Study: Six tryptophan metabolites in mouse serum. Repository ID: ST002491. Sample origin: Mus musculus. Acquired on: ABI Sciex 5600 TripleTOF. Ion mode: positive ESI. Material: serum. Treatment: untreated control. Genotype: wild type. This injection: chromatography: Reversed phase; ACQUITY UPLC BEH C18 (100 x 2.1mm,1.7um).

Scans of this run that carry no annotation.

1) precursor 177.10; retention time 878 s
- w, ≤ 15 %: 101.065
- s, > 50 %: 141.067 149.028 121.099

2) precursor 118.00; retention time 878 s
- w, ≤ 15 %: 76.932 61.929
- m, 15–50 %: 59.928 72.938
- s, > 50 %: 58.064 59.074

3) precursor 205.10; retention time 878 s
- w, ≤ 15 %: 65.036 149.021 67.052
- s, > 50 %: 123.079

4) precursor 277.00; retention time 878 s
- s, > 50 %: 56.967

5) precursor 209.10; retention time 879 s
- w, ≤ 15 %: 65.038
- m, 15–50 %: 191.138 152.103 77.039 137.061
- s, > 50 %: 152.080

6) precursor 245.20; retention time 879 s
- s, > 50 %: 209.170

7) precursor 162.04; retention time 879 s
- w, ≤ 15 %: 72.037
- m, 15–50 %: 144.067
- s, > 50 %: 73.027 116.070

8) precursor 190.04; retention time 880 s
- s, > 50 %: 131.893 73.032 148.901

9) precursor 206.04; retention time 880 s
- w, ≤ 15 %: 123.079
- s, > 50 %: 191.139

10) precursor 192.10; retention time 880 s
- s, > 50 %: 132.897

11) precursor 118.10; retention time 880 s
- w, ≤ 15 %: 59.071 55.932 76.931 61.926
- m, 15–50 %: 59.929
- s, > 50 %: 58.064

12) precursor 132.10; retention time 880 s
- w, ≤ 15 %: 90.902 61.927 55.938
- m, 15–50 %: 103.953 102.954
- s, > 50 %: 62.928
